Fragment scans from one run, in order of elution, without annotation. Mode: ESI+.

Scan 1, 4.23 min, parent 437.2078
strong (>30%): 115.0600 181.0140 200.1593 246.0977 252.0601 259.1656 277.8986 291.7101 301.2119 310.1579 322.8136 329.2075 332.1342 339.3445 363.7205 377.2720 378.4322 382.7325 384.1778 385.8603 392.8477 393.8302 394.8060 394.9760 397.1853 413.8585 432.0110 435.2672

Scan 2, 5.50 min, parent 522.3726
strong (>30%): 104.1085 184.0755 504.3463
medium (5-30%): 125.0005 142.9982 165.0933 175.1551 185.0759 207.0690 258.1068 274.9420 305.1614 318.2266 321.6642 324.1344 325.0951 330.1833 355.8832 356.0371 399.2781 431.3874 442.4948 443.8224 446.2692 449.1527 482.7554 494.0016 498.4846

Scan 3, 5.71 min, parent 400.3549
strong (>30%): 134.9060 144.1018 144.1185 154.8212 158.9777 184.0650 199.0734 224.7899 225.0883 267.0982 277.0374 278.1445 282.8525 299.1603 299.8707 300.1602 300.1843 317.2054 321.2754 326.2727 340.3756 341.2700 342.2979 362.1974 363.8728 380.2810 380.9564 398.7575

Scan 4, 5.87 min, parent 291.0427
strong (>30%): 117.0686 145.0638 238.0537
medium (5-30%): 105.0307 115.0560 118.0716 127.0543 131.0474 146.0681 149.0209 152.9531 155.0552 165.0755 174.9552 192.0998 200.0444 203.0835 220.0577 232.0694 237.9064 239.0586 240.0542 246.0484 249.0376 257.0536 268.8538 275.0379 276.0253

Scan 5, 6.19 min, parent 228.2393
strong (>30%): 121.1020 135.8666 135.9455 145.9292 146.9349 155.0490 159.1784 163.9392 171.9915 174.9682 184.9622 186.0759 194.9780 203.8751 203.9518 204.0314 210.2243
medium (5-30%): 101.9403 102.9632 117.9332 148.9469 171.1004 175.9855 186.9546 212.9155 221.9800

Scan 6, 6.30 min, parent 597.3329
strong (>30%): 595.3801
medium (5-30%): 173.1259 176.9873 215.1277 227.1228 262.9142 304.1859 413.0060 415.2530 509.2718 510.2779 555.1479 587.5767 594.8278
weak (<5%): 156.0714 239.0955 306.1460 322.2642 439.4079 479.7663 489.1589 498.3494 502.0825 527.1872 534.6687 535.6628 544.1732 595.5219

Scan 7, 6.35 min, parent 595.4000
strong (>30%): 143.9919 145.0850 156.0688 216.9257 217.9202 230.1035 243.1359 289.2420 327.9170 361.7697 396.8014 400.8380 423.8424 425.4003 428.7551 476.8202 477.9460 480.7206 509.2622 510.8438 519.2325 520.9838 525.1927 543.3885 552.0860 575.9972 593.3289

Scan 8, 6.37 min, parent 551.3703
strong (>30%): 99.1258 133.9695 165.9456 243.9059 244.1732 271.0829 278.9082 303.1387 303.8527 317.8329 339.2132 356.9086 360.2464 398.0190 474.6897 478.8469 479.2736 482.1263 501.4359 501.7790 523.0749 530.0001 535.3585 537.7318 543.1846 548.4181 549.2197 549.8540

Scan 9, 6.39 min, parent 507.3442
strong (>30%): 142.0387 156.0838 186.0868 203.1004 210.1869 234.1901 255.1496 265.9550 291.1366 301.1538 336.1755 339.2851 363.2130 375.9176 385.9704 401.8106 408.0920 419.2189 421.2213 426.1969 452.9175 458.1615 484.4400 487.3519 490.3826 497.5900 505.1047 505.2746

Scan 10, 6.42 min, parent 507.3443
strong (>30%): 107.9706 155.0738 158.9752 227.1975 230.0190 234.1804 235.2197 236.1757 260.1053 310.7543 311.8354 319.1571 326.0211 339.2900 354.9381 355.0018 364.7462 379.9940 401.2404 405.1753 441.3154 450.1609 453.9971 459.2990 468.1542 486.7326 491.1272 505.7799

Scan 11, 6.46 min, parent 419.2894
strong (>30%): 161.1146 168.1080 207.8772 226.9548 232.0390 235.0276 243.8438 244.9230 272.7298 281.8998 284.1423 284.2630 290.0582 293.1390 294.1383 307.8643 309.1433 320.7337 323.2290 336.1788 337.3836 361.8720 385.1774 405.1674 408.7755 416.1816 416.7338 417.1259

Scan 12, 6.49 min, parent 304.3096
strong (>30%): 144.8671 158.9768 213.9212 216.9933 221.1066 223.9106 225.1810 242.1103 263.9699 268.9156 281.9099 286.9123 290.7871 301.1918 302.3046

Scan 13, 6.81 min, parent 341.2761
strong (>30%): 124.0801 136.0569 149.1290 158.9752 191.9040 193.1573 215.8401 235.1160 238.0966 243.2601 245.2282 247.1292 263.2374 284.2663 285.2936 285.8786 294.1656 297.8760 300.0534 301.1404 302.9725 317.9109 325.1525 325.9386 326.8552 338.7993 339.1891 339.2510

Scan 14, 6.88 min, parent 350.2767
strong (>30%): 165.1129 194.1101 304.2576
medium (5-30%): 110.0582 129.9906 137.0823 137.9385 153.0121 158.9653 160.9707 164.1082 166.1175 233.0099 237.8697 287.8568 291.2352 300.7433 301.2644 302.8931 303.0558 305.2589 306.2400 307.2574 309.2087 313.8943 327.9317 335.3078 348.3316

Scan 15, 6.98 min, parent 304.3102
strong (>30%): 111.1231 111.1377 119.0898 163.9425 172.8720 192.9361 199.1673 206.9317 211.0444 223.0425 236.8703 245.9048 257.0088 262.8882 263.9052 265.1607 267.2641 280.8719 286.2858 291.2928 302.0728 302.1665

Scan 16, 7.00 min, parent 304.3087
strong (>30%): 111.0139 162.1058 171.0301 180.9098 185.8832 191.1495 237.8724 244.9135 256.7248 263.2397 264.9176 277.9088 280.9051 291.1737 298.2502 300.9775 302.1233 302.2870

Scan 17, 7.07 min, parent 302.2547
strong (>30%): 113.9617 118.1386 120.8592 133.0775 145.8769 177.8484 207.9145 214.9272 242.0638 242.0886 246.0763 254.2098 256.8972 263.9085 279.9225 282.2790 287.1549 300.2258

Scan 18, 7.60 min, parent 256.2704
strong (>30%): 99.8639 102.0929 139.8633 149.1338 167.0982 172.1689 172.8065 184.1675 185.9266 189.0812 190.9845 195.9117 202.1148 210.1896 213.9221 215.8926 217.9465 237.0753 237.1090 242.8133 254.1303

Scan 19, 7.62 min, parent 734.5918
strong (>30%): 184.0730
medium (5-30%): 124.9948 156.0663 175.9380 185.0731 249.1284 266.0587 281.0052 325.0627 376.3128 386.1109 399.0714 405.1712 511.2081 550.4885 556.0806 601.0345 624.7434 626.4651 644.1406 675.2419 688.9849 697.9067 715.3051 731.4051 732.0347 732.5568

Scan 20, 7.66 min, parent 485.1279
strong (>30%): 158.9577 227.0867 229.0637 259.9996 301.0676 324.9375 325.2998 356.0637 397.1901 406.0610 415.0177 415.2407 420.1727 441.2906 443.3240 446.8034 451.2256 451.8344 456.3323 479.1780 482.2677 482.3231 483.3723

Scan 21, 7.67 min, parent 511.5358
strong (>30%): 256.2642
medium (5-30%): 102.0890 114.0552 156.8952 227.9570 240.0839 242.0113 254.0386 254.1464 257.0982 257.2678 258.2670 267.0496 289.0968 294.8383 320.0643 393.6771 419.2638 433.7172 451.8555 462.8192 465.0003 468.3698 473.1005 476.3081 479.3348 482.7689 508.2934

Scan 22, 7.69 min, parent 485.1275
strong (>30%): 169.0843 175.1103 193.1627 207.0289 210.1118 224.9391 227.0505 261.9373 274.9123 278.2573 286.0434 289.0796 299.0857 315.1853 320.9010 331.0406 334.0372 342.1875 347.1515 354.9718 359.1995 382.1105 403.9227 435.1391 441.3007 446.3322 482.2501 483.2286

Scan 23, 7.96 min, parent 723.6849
strong (>30%): 301.2517 582.5249
medium (5-30%): 184.0737 301.2120 301.7542 302.2560 302.7626 304.2630 305.2657 440.2417 441.2961 441.8875 442.3899 442.4566 444.3208 583.0288 583.5272 584.5173 720.5857
weak (<5%): 158.9664 282.2813 301.3506 310.2600 438.3109 443.3965 444.9047 584.0396 721.5865

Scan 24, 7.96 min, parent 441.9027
strong (>30%): 301.2534 301.7506
medium (5-30%): 158.9629 161.1143 168.1000 170.1219 171.1158 179.1293 247.1038 252.1960 301.7888 302.2168 302.2541 303.2503 303.7483 304.2602 310.2508 318.1624 320.2218 321.7673 327.1605 335.1925 337.2114 377.1971 399.1969 403.7744 439.2429 440.3918

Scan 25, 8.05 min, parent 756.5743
strong (>30%): 184.0722
medium (5-30%): 107.0835 146.9783 184.8621 185.0799 185.1354 295.1969 337.1168 337.2739 339.2827 343.0640 441.6874 548.9726 551.5092 572.4599 585.2396 643.8227 668.6719 678.7723 691.7136 698.4693 712.1588 712.9395 735.5756 753.3635 753.4727 754.5355 756.5699

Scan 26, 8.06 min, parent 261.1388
strong (>30%): 149.0100 174.8972 192.0500 218.9022 221.1864 230.1548 259.0764 259.1916

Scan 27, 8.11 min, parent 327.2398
strong (>30%): 137.1264 139.1162 160.1186 175.0972 192.8864 204.0798 233.1070 235.2411 238.7602 245.9016 265.1574 267.2673 267.8629 272.7429 278.2773 285.2728 308.7516 325.1902 325.2386 325.2757 325.3212

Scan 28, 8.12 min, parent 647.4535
strong (>30%): 343.1941 344.1972
medium (5-30%): 116.9802 153.0194 158.9677 193.0080 198.0151 247.1354 272.7199 282.2774 293.0917 293.1701 309.1083 345.1859 345.2328 347.1961 348.2051 361.1344 361.1979 362.9248 363.2326 363.2850 366.1533 367.1859 377.1452 479.1604 512.1398 604.5174

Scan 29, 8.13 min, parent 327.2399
strong (>30%): 120.9839 122.1091 123.0077 137.0823 145.0995 148.1129 149.1340 159.1183 162.1390 163.1437 175.8432 182.1941 191.0782 214.0581 234.9789 244.8795 253.9974 256.0498 259.2752 269.2747 277.0575 282.2809 285.2848 293.2350 293.2929 312.8765 325.3716

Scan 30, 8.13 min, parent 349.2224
strong (>30%): 104.9899 226.9489 262.2210 263.0980 278.0917 284.1256 287.2360 289.1239 305.2416 306.2679 307.2226 318.0921 323.2220 344.2001 347.1794 347.2630

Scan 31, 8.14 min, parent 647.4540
strong (>30%): 343.1948
medium (5-30%): 115.0731 154.0253 161.1323 207.0320 219.0025 256.1071 291.2318 338.2175 339.0229 342.3940 344.1961 347.1839 349.2036 358.1465 361.2031 361.7473 362.2044 365.1456 366.1613 366.2296 367.1548 367.2128 368.1588 384.2333 514.1321 549.3134 645.3588

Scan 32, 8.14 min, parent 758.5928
strong (>30%): 184.0738
medium (5-30%): 98.9872 106.8531 125.0046 140.8392 146.9787 185.0758 221.2251 288.1572 302.2494 305.2764 349.2196 390.1640 420.2625 457.2126 458.2170 473.1396 479.1666 481.1486 487.0359 496.3661 525.2343 541.4986 568.9624 745.0870 755.4496 756.4601 756.5408

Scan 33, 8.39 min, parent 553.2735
strong (>30%): 158.1035 173.0813 254.7556 261.0881 263.1334 327.1430 420.1848 463.0117 541.0724 551.3584
medium (5-30%): 100.0927 156.9499 272.0829 282.9028 289.7736 295.9152 371.2264 387.8448 419.1712 419.2280 462.8961 509.0784 523.8032 532.2789 549.8121

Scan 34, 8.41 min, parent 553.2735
strong (>30%): 419.1738 551.3539
medium (5-30%): 147.9578 177.1142 273.1174 310.0462 347.9080 349.9668 351.1439 357.0099 385.9154 413.8388 426.8170 439.8996 463.4953 467.1430 469.1877 473.7148 481.1262 505.3771 510.0032 513.0089 527.6529 532.2924 533.2980 535.1190 539.1811 551.2893

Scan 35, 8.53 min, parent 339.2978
strong (>30%): 174.0275 215.0751 230.9343 253.1167 255.8333 288.8770 293.1293 293.2111 293.9849 301.0745 301.1366 303.1319 310.3128 319.8793 335.2421 336.7884 337.1068
medium (5-30%): 103.0380

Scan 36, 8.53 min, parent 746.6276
strong (>30%): 184.0726
medium (5-30%): 98.9832 111.9825 125.0005 125.0950 184.1137 185.0814 215.1247 226.9518 291.2352 330.9323 405.0034 431.2224 449.7857 456.9275 469.3778 482.3581 496.8670 551.5397 559.5251 568.8105 596.8138 651.2650 729.4109 742.5593 744.4734 744.5819 744.9728

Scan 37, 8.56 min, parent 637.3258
strong (>30%): 147.1191 337.0220 393.0857 525.1791 581.2421 582.2497
medium (5-30%): 133.0983 155.0863 163.0205 226.9579 227.0448 239.0480 240.0480 262.2473 295.1117 339.0302 362.9289 391.2612 394.0893 469.1222 470.1207 498.9025 500.5387 501.9265 526.1904 526.9318 570.2350 635.4609

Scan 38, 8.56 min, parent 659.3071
strong (>30%): 133.1051 165.1369 202.9078 300.9641 302.2874 319.0508 329.1939 339.2828 339.3270 340.2844 351.2413 391.1668 392.1668 454.8971 491.1321 527.1967 540.1754 551.7875 562.6874 571.9370 572.7747 657.3923 657.5016
medium (5-30%): 252.8984 319.1681 341.2945 366.9155 657.3461

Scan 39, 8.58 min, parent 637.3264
strong (>30%): 147.1163 337.0235 393.0868 469.1163 525.1778 581.2383 582.2473
medium (5-30%): 159.0798 163.0166 168.0899 227.0522 239.0536 247.2074 338.0252 339.0234 392.6631 394.0898 394.1507 395.0891 412.2661 413.0528 444.3046 470.1130 489.7835 523.0568 526.1890 535.6670 583.2557

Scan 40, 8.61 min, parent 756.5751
strong (>30%): 184.0734
medium (5-30%): 185.0740 291.1736 754.5352
weak (<5%): 124.9991 171.9992 180.9229 226.9545 232.0176 288.9103 293.2856 339.2899 444.2664 478.3189 481.1783 487.1844 524.4586 551.5065 551.5529 573.4829 613.5604 622.7754 646.2070 675.2570 676.6794 698.2164 698.4845 715.3366

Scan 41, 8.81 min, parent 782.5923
strong (>30%): 184.0739
medium (5-30%): 124.9992 146.9811 147.9917 237.1518 363.2884 364.6928 365.3085 389.2169 441.2994 483.3410 528.3887 528.4207 551.5156 575.4957 576.5152 577.5090 577.5928 599.5010 624.6387 636.8146 651.5079 708.4891 721.4703 723.4883 743.4631 779.3906 780.5482

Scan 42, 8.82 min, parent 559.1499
strong (>30%): 158.9600 158.9801 223.0572 282.0499 298.0783 301.2106 357.0850 371.1037 373.0908 437.2788 460.0067 501.3509
medium (5-30%): 165.1622 173.0766 224.0775 225.0524 295.1864 299.2645 301.0568 302.2108 303.2285 305.0778 445.7437 448.1200 486.0391 492.1238 531.2709 557.4370

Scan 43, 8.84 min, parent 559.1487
strong (>30%): 156.9797 173.0785 195.0946 225.0701 227.0384 240.1021 247.8613 265.9677 281.0517 285.0045 299.3127 301.2113 315.1498 356.4387 357.0737 357.7169 370.2186 371.1187 373.0757 374.1076 387.7112 457.2799 478.2241 487.7774 506.9793 520.4025 544.2744 556.4321

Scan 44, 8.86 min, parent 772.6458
strong (>30%): 184.0721
medium (5-30%): 104.1069 124.9991 130.9925 158.9650 200.9568 334.7792 337.2693 338.1328 339.2890 354.8404 362.9244 379.2921 439.8701 453.5056 465.1970 524.9780 533.1783 559.5008 573.4833 618.5179 632.4743 663.0961 742.5681 768.6804 769.4922 769.5748 770.5876

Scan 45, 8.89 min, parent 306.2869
strong (>30%): 127.9794 133.8750 152.0831 164.1513 231.8722 235.7416 268.7294 277.0339 278.8980 283.8771 287.0974 304.2617 304.2991
medium (5-30%): 165.8327 283.8201

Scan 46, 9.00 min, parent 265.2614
strong (>30%): 247.2428
medium (5-30%): 95.0873 97.0656 103.9993 107.0864 109.1042 121.0997 136.1240 153.1251 155.0439 163.1434 165.1599 177.1675 181.2015 191.1814 193.1930 195.1223 199.0548 209.0758 239.1473 241.1049 242.8647 242.8969 247.1288 248.2426 252.1676 256.9351 263.1264

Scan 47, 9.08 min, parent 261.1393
strong (>30%): 125.1326 131.0048 149.1313 161.0942 174.1244 177.1697 189.1933 191.0559 199.1362 221.8732 233.0156 244.1667 259.0760

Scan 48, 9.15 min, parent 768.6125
strong (>30%): 184.0732 415.1856
medium (5-30%): 116.0502 140.1575 158.1584 167.1316 185.0811 202.0299 203.0237 281.1085 300.1531 301.1707 332.1671 334.1570 341.2605 341.3030 356.9046 413.2803 415.2888 499.6596 592.4130 592.9409 695.4908 701.3952 709.5228 754.5102 760.5717 766.5829

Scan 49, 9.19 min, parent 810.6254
strong (>30%): 184.0739
medium (5-30%): 140.0751 146.9831 148.0256 153.0538 165.0881 166.0583 180.1480 181.9388 185.0753 303.0762 329.1393 330.7908 381.2993 419.1738 439.1155 453.7347 455.2745 491.8372 519.2551 571.4987 604.5453 624.5740 673.8932 743.5827 764.0930 783.0665 808.6472

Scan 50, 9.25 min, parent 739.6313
strong (>30%): 184.0718 381.2962
medium (5-30%): 166.0607 185.0805 195.0500 231.9507 265.9545 301.1291 377.0543 381.8689 381.9700 382.2985 383.3009 385.2343 385.7704 386.2448 399.7666 472.7361 485.3590 513.6031 537.8969 538.6216 564.7927 582.1482 605.8622 735.5823 736.4650 736.5793

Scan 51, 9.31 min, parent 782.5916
strong (>30%): 184.0745
medium (5-30%): 97.1019 98.9839 122.8509 124.9992 129.9904 146.9823 158.9601 172.1063 203.1456 216.9220 226.9485 265.2552 349.1670 351.9905 438.2029 467.2418 481.2570 503.1522 574.7896 575.4976 577.5168 577.5975 578.5199 599.4971 770.6841 780.5478 781.0189

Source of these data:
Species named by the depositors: Homo sapiens
Instrument: maXis
Preparation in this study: Samples extracted with ethyl acetate or methanol; analysed by LC-MS/MS on a maXis qTOF instrument.
Clinical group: cystic fibrosis
Extract: ethyl acetate
Dataset: Lung cysticFibrosis tandemMS
MassIVE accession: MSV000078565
